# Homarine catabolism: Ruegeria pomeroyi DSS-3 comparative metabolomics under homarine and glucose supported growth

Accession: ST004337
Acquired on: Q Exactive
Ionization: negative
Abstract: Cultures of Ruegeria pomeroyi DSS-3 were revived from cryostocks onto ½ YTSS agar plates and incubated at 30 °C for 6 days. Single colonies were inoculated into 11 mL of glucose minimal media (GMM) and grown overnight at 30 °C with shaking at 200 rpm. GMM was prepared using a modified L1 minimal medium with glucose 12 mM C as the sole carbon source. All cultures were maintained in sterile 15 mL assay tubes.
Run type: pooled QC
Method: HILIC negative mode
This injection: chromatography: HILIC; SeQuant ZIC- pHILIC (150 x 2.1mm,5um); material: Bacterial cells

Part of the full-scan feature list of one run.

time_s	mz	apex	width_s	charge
1105	122.0347	1.1e5	5	-
1106	61.0167	1.0e5	2	-
1106	61.0006	7.6e4	13	-
1107	96.9588	2.9e5	2	-
1107	95.9789	1.5e5	20	-
1107	61.0164	1.1e5	2	-
1107	122.0346	7.9e4	1	-
1108	96.9587	2.7e5	1	-
1108	100.9843	9.0e4	8	-
1109	81.0445	2.9e5	3	-
1109	109.0758	6.9e4	154	-
1109	61.0170	1.4e5	2	-
1109	86.0234	1.3e5	10	-
1109	136.0505	1.4e5	23	-
1110	96.9761	9.2e4	9	-
1112	112.9843	1.7e5	6	-
1112	61.0170	7.6e4	1	-
1113	92.0241	2.0e5	9	-
1113	122.0347	1.6e5	7	-
1113	86.0234	1.3e5	8	-
1113	66.0084	7.9e4	3	-
1113	81.0445	2.9e5	14	-
1113	98.0234	1.3e5	17	-
1114	61.0166	1.4e5	3	-
1119	61.0165	1.6e5	1	-
1120	90.9700	3.5e5	19	-
1120	132.0556	2.9e5	12	-
1120	61.0006	7.3e4	20	-
1121	112.9843	1.8e5	11	-
1121	132.0556	3.1e5	3	-
1122	96.9588	3.3e5	4	-
1123	138.0661	6.0e4	20	-
1123	96.9588	3.1e5	2	-
1123	61.0170	2.3e5	2	-
1124	61.0165	1.7e5	2	-
1125	97.0394	8.2e4	44	-
1125	81.0445	2.9e5	2	-
1125	98.0234	1.4e5	18	-
1127	108.0190	6.9e4	31	-
1127	138.0661	6.2e4	20	-
1128	81.0445	3.1e5	10	-
1128	136.0504	1.7e5	3	-
1128	120.0555	1.3e5	37	-
1129	122.0347	1.1e5	1	-
1129	61.0171	8.4e4	2	-
1131	90.9700	3.3e5	4	-
1131	134.8935	9.8e4	2	-
1131	99.9245	9.8e4	51	-
1131	118.9408	7.8e4	1	-
1131	122.0347	1.1e5	1	-
1132	61.0166	1.3e5	1	-
1132	132.0556	3.3e5	19	-
1132	122.0347	1.5e5	1	-
1132	96.9588	2.5e5	2	-
1133	95.9789	1.3e5	24	-
1136	90.9700	3.0e5	2	-
1136	96.9588	2.6e5	6	-
1136	61.0166	1.5e5	2	-
1137	61.0168	2.2e5	4	-
1137	90.9700	3.3e5	1	-
1138	120.0555	1.1e5	4	-
1139	81.0445	2.9e5	6	-
1139	86.0234	1.5e5	27	-
1139	122.0347	1.4e5	10	-
1141	61.0168	1.5e5	2	-
1142	81.0445	2.9e5	5	-
1143	92.0241	1.5e5	3	-
1143	92.0492	7.1e4	111	-
1144	90.9700	3.2e5	7	-
1144	61.0167	1.7e5	1	-
1144	120.0555	1.4e5	3	-
1144	105.0445	1.2e5	3	-
1147	86.0234	1.2e5	2	-
1148	112.9843	1.8e5	27	-
1149	61.0165	1.1e5	2	-
1149	122.0347	1.3e5	8	-
1151	81.0445	3.2e5	8	-
1152	96.9761	8.6e4	53	-
1152	114.0184	6.6e4	10	-
1153	61.0165	1.0e5	2	-
1153	88.0027	6.4e4	102	-
1155	214.0800	8.0e4	90	-
1155	61.0006	7.7e4	14	-
1155	137.0345	6.8e4	76	-
1155	82.0285	2.3e5	79	-
1155	82.0398	1.3e5	143	-
1155	66.0084	1.2e5	2	-
1155	111.0551	8.4e4	26	-
1155	138.0661	6.7e4	21	-
1156	91.0288	3.3e5	72	-
1156	92.0241	2.1e5	36	-
1156	136.0505	2.0e5	19	-
1156	112.9843	1.9e5	10	-
1156	122.0347	1.7e5	6	-
1156	98.0234	1.6e5	46	-
1156	86.0234	1.5e5	33	-
1156	120.0555	1.5e5	38	-
1156	123.0552	1.3e5	48	-
1156	133.0508	1.2e5	3	-
1156	61.0165	1.1e5	1	-
